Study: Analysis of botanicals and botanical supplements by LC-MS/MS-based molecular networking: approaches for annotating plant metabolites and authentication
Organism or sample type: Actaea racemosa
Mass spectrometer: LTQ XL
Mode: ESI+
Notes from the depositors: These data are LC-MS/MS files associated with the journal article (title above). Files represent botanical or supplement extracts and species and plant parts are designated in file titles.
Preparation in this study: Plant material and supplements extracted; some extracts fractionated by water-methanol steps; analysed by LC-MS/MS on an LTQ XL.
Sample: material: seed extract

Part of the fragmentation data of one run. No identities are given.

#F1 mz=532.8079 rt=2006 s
      m/z Rel. Int.
===================
 475.2656       100
 221.0060        60
 513.1942        49
 487.3712        41
 417.2174        41
 305.3450        38
 444.8493        37
 414.7828        30
 514.7569        27
 496.5297        24
 472.5223        24
 397.0768        20
 406.6544        20
 470.5287        20
 279.0926        19
 351.3884        18
 464.7032        18
 367.3401        17
 372.7775        16
 407.2711        14
 375.4609        14
 421.2636        14
 488.6590        13
 503.4899        12
 371.3580        10
 435.0711         8
 377.1078         7
 431.2815         7
 440.5076         6
 380.3986         6
 358.4094         6
 412.8185         6
 297.1380         6
 488.0399         5
 471.4296         5
 275.1729         4

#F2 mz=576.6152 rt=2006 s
      m/z Rel. Int.
===================
 508.9719       100
 450.7874        45
 508.3420        28
 562.5366        21
 557.5176        19
 440.9791        15
 393.0131        10
 477.4740        10
 459.2655        10
 519.1851         9
 472.4503         8
 541.5196         6
 507.6982         6
 544.7029         6
 512.7200         6
 488.6530         5
 384.9188         5
 377.3542         5
 435.7177         5
 558.8696         4
 403.2514         3
 401.1033         3
 195.2234         3
 517.7538         3
 333.0201         3
 504.8188         2
 516.4578         2
 518.4507         2
 363.3464         2
 443.0888         2
 473.4224         2
 500.3306         2

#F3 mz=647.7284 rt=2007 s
      m/z Rel. Int.
===================
 335.3051       100
 533.5939        90
 547.5575        61
 391.3490        58
 507.5623        30
 629.7426        26
 618.3866        26
 534.7042        21
 519.4725        20
 563.6168        17
 561.7482        13
 573.9975        13
 521.6666        12
 548.7545        10
 520.4465         9
 619.1129         9
 537.5278         9
 392.2901         6
 617.1356         6
 508.6749         6
 389.9963         6
 561.0433         5
 552.9772         5
 333.3347         4
 527.5036         4
 565.5117         4
 530.8410         3
 509.4554         3
 573.0124         3
 587.6578         3
 336.3569         3
 630.5737         3
 517.7388         3
 560.3560         3
 589.6662         2
 502.5533         2

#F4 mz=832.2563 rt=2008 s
      m/z Rel. Int.
===================
 731.5165       100
 773.6904        61
 637.6586        50
 812.7379        34
 575.5306        34
 772.0787        31
 793.1423        29
 817.3118        26
 790.2103        23
 674.2023        22
 714.5402        21
 694.8381        21
 660.5872        19
 561.3124        19
 746.7454        18
 638.4709        17
 799.7932        16
 787.4213        16
 716.5116        15
 717.3871        15
 813.8085        14
 762.1531        13
 764.8084        13
 659.5551        12
 703.8242        12
 595.8013        11
 588.6561        11
 617.9079        11
 802.1746        10
 627.3922        10
 818.1672        10
 705.8087        10
 795.1375         9
 774.5356         9
 611.6650         9
 814.8193         9

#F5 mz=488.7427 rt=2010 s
      m/z Rel. Int.
===================
 372.8807       100
 254.7615        40
 431.4081        35
 256.8658        23
 370.8655        19
 430.3277        17
 429.1195        15
 388.3033         6
 458.9699         6
 365.0774         6
 209.1436         5
 195.0984         4
 465.9297         4
 426.3092         3
 445.4716         3
 420.8902         3
 471.1989         3
 403.4308         2
 406.6665         2

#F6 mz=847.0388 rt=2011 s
      m/z Rel. Int.
===================
 827.7598       100
 746.6307        67
 730.8105        52
 652.4659        48
 828.8109        45
 786.8521        44
 826.6995        42
 690.7196        33
 803.7587        27
 752.5163        23
 606.9443        21
 789.1757        19
 818.4877        19
 674.8047        19
 720.7291        18
 810.8640        18
 662.9948        17
 778.6156        16
 817.3932        16
 545.3258        15
 718.7121        15
 661.1053        13
 744.7607        13
 731.9347        11
 611.5325        11
 687.9077        10
 788.0147        10
 610.7233         9
 830.0305         9
 678.3082         8
 666.9738         8
 538.4666         8
 715.5483         8
 719.5003         6
 618.5187         6
 763.0293         6

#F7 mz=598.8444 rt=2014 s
      m/z Rel. Int.
===================
 287.0851       100
 540.5107        81
 343.3080        59
 518.7712        58
 473.1425        49
 531.1735        39
 482.9103        39
 541.7841        38
 581.6324        37
 580.9478        26
 513.5396        24
 539.7080        23
 485.7239        21
 562.3634        21
 459.4468        20
 510.5385        20
 249.0990        16
 457.5327        15
 525.9045        15
 552.6488        13
 566.6494        13
 542.4679        11
 470.7258        11
 512.5448        11
 506.6862        10
 538.4785        10
 391.3206         9
 570.4668         8
 371.3976         7
 553.9938         7
 468.3491         6
 446.1105         6
 251.0475         6
 430.8510         5
 273.3041         5
 583.6257         5

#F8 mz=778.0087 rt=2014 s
      m/z Rel. Int.
===================
 662.6904       100
 635.8837        41
 494.7024        39
 720.8569        24
 758.1230        22
 546.8917        14
 720.2342        13
 660.8546        11
 544.7519        10
 753.9422         9
 758.7916         7
 660.2305         7
 709.8197         6
 636.7470         5
 604.6760         5
 760.5743         5
 599.1784         5
 431.0106         4
 689.8356         4
 499.3889         4
 521.3271         4
 495.5869         3
 668.3514         3

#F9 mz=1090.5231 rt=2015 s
      m/z Rel. Int.
===================
 980.8618       100
 979.9873        94
1022.4879        33
 964.5443        13
 954.4628        10
1031.8942         8
 780.7205         7
 971.9685         6
 786.9836         6
 974.5726         6
 962.5092         5
1019.7588         4
 714.8315         4
 972.7151         3
1030.5547         3
 778.7170         3
1012.7074         3
 997.6227         2
1060.8838         2
1046.1979         2
1073.0059         2
 904.5255         2
1017.1031         2

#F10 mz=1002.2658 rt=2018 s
      m/z Rel. Int.
===================
 971.9696       100
 808.4696        60
 626.7885        57
 902.2867        50
 982.5760        48
 768.3629        47
 944.0558        46
 707.4766        42
 860.2540        40
 909.1777        35
 807.7897        34
 958.3003        33
 719.7703        32
 874.4747        31
 915.9696        28
 665.6839        28
 935.6206        28
 913.8188        27
 539.0320        27
 973.0775        27
 929.5905        25
 720.8762        25
 794.1107        25
 745.6329        24
 960.2888        24
 984.2072        22
 767.7562        20
 873.7849        19
 827.9886        19
 769.0198        19
 931.5829        19
 855.4812        19
 883.5312        18
 843.7933        18
 846.5914        17
 819.8822        16

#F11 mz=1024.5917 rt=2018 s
      m/z Rel. Int.
===================
 956.6027       100
 782.8348        88
 790.5527        76
 780.7765        54
 792.7026        41
 994.4572        15
 995.3795        14
 964.8005        11
 949.0208        11
 648.9906         9
 732.9514         8
 896.1117         8
 876.8164         7
 788.5906         7
 910.5430         6
 778.5521         6
 963.1487         5
1004.8604         5
 966.3318         5
 985.0354         5
 674.9323         5
 796.0792         5
 727.9946         4
 844.0209         4
 990.3442         4
 992.3557         4
1004.0491         4
 883.0586         3
 924.8103         3
 993.8412         3
 835.3510         3
 980.5317         3
1012.4038         3
 866.2815         3
 828.7750         3
 664.8917         3

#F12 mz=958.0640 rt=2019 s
      m/z Rel. Int.
===================
 884.8999       100
 782.6146        36
 784.7535        31
 892.0533        28
 935.0392        28
 858.7626        21
 844.2764        20
 899.4897        17
 765.2196        16
 681.7435        15
 903.3191        13
 945.5322        13
 631.5532        12
 928.9424        11
 679.4139        11
 645.8093        10
 395.4412        10
 901.8317         9
 921.9705         9
 896.0918         9
 926.0265         9
 655.8146         9
 471.5081         8
 898.3592         8
 680.4730         8
 700.7133         8
 840.4406         8
 832.0372         7
 764.4819         7
 871.8932         7
 674.5517         7
 649.7015         7
 673.4480         6
 669.4378         6
 701.7591         6
 842.1606         6

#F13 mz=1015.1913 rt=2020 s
      m/z Rel. Int.
===================
 865.5604       100
 864.8942        54
 714.6816        25
 980.8376        21
 715.3130        20
 954.7249        14
 986.1869        14
 956.9281        13
 897.7163         8
 994.8767         8
 898.3590         7
 891.7463         7
 796.7557         6
 996.7783         6
 751.4393         5
 955.8086         5
 863.8636         5
 869.8555         5
 733.9868         4
 992.6465         4
 780.6079         4
 723.3731         4
 847.3365         3
 976.1243         3
 896.8950         3
 706.8732         3
 784.9431         3
 786.5912         3
 995.6736         3
 971.0558         2
 908.2618         2
 916.2896         2
 911.5421         2
 820.9043         2
 874.7152         2
 927.0950         2

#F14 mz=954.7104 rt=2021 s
      m/z Rel. Int.
===================
 671.2194       100
 812.1807        51
 812.8378        25
 780.6738         7
 880.9543         7
 698.6913         6
 861.7556         5
 697.9512         5
 778.7424         5
 672.4441         3
 921.1119         3
 934.8853         3
 899.5407         2

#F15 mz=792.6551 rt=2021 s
      m/z Rel. Int.
===================
 724.6196       100
 676.6929        58
 666.6594        55
 734.7523        42
 674.6833        41
 664.8289        18
 732.7917         8
 672.7951         7
 608.7840         6
 560.7757         6
 548.8572         5
 550.8138         4
 606.7297         4
 558.8030         4
 618.8469         3
 540.6786         2
 768.7397         2
 440.8231         2

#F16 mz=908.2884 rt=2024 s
      m/z Rel. Int.
===================
 832.6721       100
 849.6927        38
 879.5544        30
 822.4216        24
 890.0223        23
 896.2669        20
 892.7900        19
 637.6763        17
 838.1683        17
 888.7288        16
 893.6721        14
 775.4432        14
 687.5263        12
 834.5117        11
 817.6575        11
 848.0087        11
 866.5413        10
 885.1087        10
 856.0975        10
 811.5731         9
 631.1854         9
 780.6802         9
 613.5663         8
 877.9219         8
 782.9271         8
 702.2849         8
 791.8559         7
 609.8190         7
 767.1224         7
 798.3439         6
 878.6639         6
 858.0499         6
 653.7482         6
 642.8289         6
 667.6265         6
 705.9254         5

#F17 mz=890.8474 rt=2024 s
      m/z Rel. Int.
===================
 817.4487       100
 851.1442        13
 852.3270        11
 832.2735        11
 846.6342         6
 861.5358         5
 876.0379         5
 856.4222         4
 833.1631         4
 822.3701         4
 748.5762         4
 761.3500         4
 792.4869         3
 790.1395         3
 696.1006         3
 870.8351         3
 872.0001         2
 848.7007         2
 854.2826         2
 656.9550         2
 855.1906         2

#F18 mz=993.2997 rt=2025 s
      m/z Rel. Int.
===================
 843.0897       100
 973.6770        18
 843.9434        17
 692.6501        12
 958.9135         8
 681.8373         7
 788.6794         5
 915.6788         5
 846.7754         5
 919.7393         5
 974.9688         4
 631.7271         4
 693.6055         4
 715.6725         4
 864.9740         4
 798.7759         3
 796.4279         3
 782.5126         3
 970.0725         3
 711.4465         3
 697.5960         3
 629.1133         3
 699.6462         3
 686.5680         3
 806.7056         2
 963.3402         2
 930.3545         2
 933.0093         2

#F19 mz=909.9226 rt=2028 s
      m/z Rel. Int.
===================
 626.7365       100
 768.0372        79
 836.7924        10
 890.5644        10
 627.8925         5
 817.4728         5
 879.7712         5
 851.9387         4
 881.1473         4
 889.7333         3
 849.8710         3
 758.7690         3
 873.8843         2
 832.8325         2
 847.4854         2
 809.6600         2

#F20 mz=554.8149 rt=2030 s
      m/z Rel. Int.
===================
 486.8549       100
 438.7973        96
 496.7199        84
 428.8763        64
 494.3609        60
 436.9790        30
 486.2381        27
 495.4290        19
 532.5283        18
 313.2969        16
 263.2327        14
 456.6973        13
 487.4776        10
 381.0324         9
 497.3644         9
 504.7026         9
 314.3005         8
 439.4113         8
 371.3144         8
 395.0005         7
 258.8341         6
 518.8133         6
 537.4836         6
 468.4991         6
 523.6340         5
 527.5704         5
 254.8784         4
 342.3974         4
 492.8727         4
 311.2300         3
 536.8630         3
 206.9183         3
 322.7805         3
 434.8752         2

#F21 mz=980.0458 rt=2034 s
      m/z Rel. Int.
===================
 905.6216       100
 832.3491        42
 851.9317        38
 921.8206        28
 746.4006        28
 697.1347        27
 956.2785        27
 936.4830        25
 837.9498        25
 915.9560        20
 911.6611        19
 697.8359        19
 605.1642        18
 817.8948        18
 940.8323        16
 685.5056        16
 865.8160        16
 880.6142        15
 784.7534        14
 951.9976        13
 863.5211        12
 949.5073        12
 887.5497        12
 906.3272        12
 699.7883        10
 947.9182        10
 681.5575        10
 687.6816        10
 660.9808         9
 951.1733         9
 535.3521         9
 925.5346         8
 918.7883         7
 919.9301         7
 866.9988         7
 780.9144         7

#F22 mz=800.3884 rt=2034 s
      m/z Rel. Int.
===================
 732.7137       100
 674.7341        43
 516.5549        32
 684.8659        31
 742.7739        25
 657.6334        17
 682.6255        16
 658.4128        15
 740.8193         8
 684.2404         7
 517.2863         7
 672.7908         7
 664.7512         7
 544.9316         5
 614.6759         5
 781.1556         5
 543.3292         3
 782.2068         3
 705.6722         3
 616.7444         3
 776.8618         3
 626.3172         3
 624.4922         3
 556.7838         2
 445.6644         2
 611.6938         2

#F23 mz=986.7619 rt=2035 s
      m/z Rel. Int.
===================
 958.0226       100
 792.7889        84
 782.5500        71
 790.7797        62
 802.6495        46
 800.7400        24
 952.4164        17
 682.6394        17
 947.6653        13
 645.9895        12
 870.8729        11
 977.7524        11
 701.7839        10
 969.5491         9
 918.7130         9
 888.0314         9
 905.7836         8
 968.5400         8
 896.8165         7
 520.7102         6
 427.5199         6
 951.0433         6
 959.8110         6
 974.6226         6
 708.7283         6
 927.1241         5
 907.2434         5
 818.9458         5
 837.1426         4
 587.6981         4
 627.4825         4
 780.8103         4
 610.0677         4
 856.7957         4
 491.9100         3
 552.6113         3

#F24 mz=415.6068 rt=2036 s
      m/z Rel. Int.
===================
 150.9998       100
 205.1956        28
 191.1693        27
 357.1640        13
 177.0634         7
 219.2007         5
 163.1123         4
 165.0456         4
 179.1256         3
 358.3436         2
 173.0236         2

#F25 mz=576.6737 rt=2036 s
      m/z Rel. Int.
===================
 508.7943       100
 450.8410        31
 459.0807        21
 440.9027        15
 449.0800        13
 461.1478        12
 540.4855        12
 392.6574         9
 506.8309         9
 557.1186         9
 518.6845         8
 290.3367         8
 541.3292         6
 489.3320         6
 559.7864         6
 530.7416         4
 548.0135         4
 531.4969         4
 544.6465         4
 434.0627         4
 516.7593         3
 216.9014         3
 384.9609         3
 438.7099         3
 391.0086         3
 403.4784         3
 383.2678         2
 539.1166         2
 502.2246         2
 219.1321         2
 372.8193         2
 422.0183         2

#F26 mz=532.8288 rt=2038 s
      m/z Rel. Int.
===================
 474.9824       100
 415.1494        74
 514.7151        42
 407.1885        34
 289.2277        34
 375.3920        18
 490.2768        18
 501.3320        17
 515.5090        16
 381.4412        14
 374.7158        14
 417.2695        14
 434.4977        13
 487.4451        12
 470.4727        12
 402.7781        12
 495.7408        11
 457.7096        10
 345.3468         9
 503.8768         9
 429.8202         8
 304.2161         7
 494.8224         5
 473.4371         5
 350.2889         4
 384.6685         4
 256.9629         4
 377.4403         3

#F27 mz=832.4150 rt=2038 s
      m/z Rel. Int.
===================
 638.4031       100
 813.2949        70
 637.5587        52
 716.7544        38
 706.3107        35
 731.9097        31
 809.1824        28
 796.5204        27
 575.5764        26
 746.4462        25
 642.9326        23
 664.7269        23
 744.4792        20
 672.5448        17
 669.8865        17
 764.1225        16
 778.9098        15
 673.7643        15
 717.4936        14
 772.8941        14
 758.0457        13
 456.5466        13
 724.5247        13
 820.1112        12
 704.4888        11
 443.4066        10
 729.3588        10
 451.3416         9
 714.5338         9
 771.9576         8
 774.7248         8
 793.7410         8
 773.6517         7
 660.5023         7
 511.5237         6
 457.9794         6

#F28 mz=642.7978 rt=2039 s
      m/z Rel. Int.
===================
 574.7460       100
 625.3897        47
 602.8876        36
 607.4776        35
 516.5547        35
 584.6797        31
 507.8228        28
 359.1283        24
 606.1442        22
 527.4893        19
 526.8224        18
 624.2683        13
 373.8201        12
 525.1319        11
 290.8474        11
 623.3992        10
 459.1721         9
 245.3078         9
 579.4688         8
 449.0370         7
 348.3873         7
 413.3901         7
 571.7255         7
 417.2408         7
 586.4422         6
 562.7194         6
 506.7603         6
 481.3123         6
 411.1493         5
 570.6271         5
 374.7003         4
 378.3948         4
 455.5357         4
 612.5839         4
 596.4605         4
 406.4489         3

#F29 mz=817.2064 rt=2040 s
      m/z Rel. Int.
===================
 748.7806       100
 622.7327        53
 787.9220        50
 716.9405        41
 749.8346        30
 758.9561        26
 802.4633        22
 759.7689        20
 691.8078        19
 798.1366        18
 689.1581        18
 800.0700        17
 731.8955        17
 699.7238        17
 765.3294        13
 791.4874        13
 552.7416        12
 578.6538        11
 455.8159        10
 523.3458        10
 690.6535        10
 700.8751         9
 798.8680         9
 706.5217         9
 732.8557         9
 531.5935         8
 756.7315         8
 643.6586         8
 559.7095         8
 685.6556         8
 544.7184         8
 786.9565         8
 772.0927         7
 707.4676         7
 795.3184         7
 757.8469         7

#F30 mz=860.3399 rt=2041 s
      m/z Rel. Int.
===================
 840.6465       100
 841.3154        62
 845.2377        23
 804.7928        22
 801.3852        22
 575.6457        18
 799.9715        16
 802.2395        16
 851.4719        11
 821.0101         9
 523.7874         9
 603.7183         8
 833.8582         8
 760.9276         8
 711.4132         8
 617.9189         8
 791.9980         6
 777.5323         6
 717.8625         6
 732.5226         6
 300.1792         5
 543.6331         5
 743.8591         5
 576.3297         4
 695.9781         4
 744.7133         4
 772.6774         4
 816.4030         4
 624.2829         4
 698.7226         4
 412.3478         4
 707.5636         4
 778.6922         3
 811.9916         3
 720.9241         3
 850.5945         3
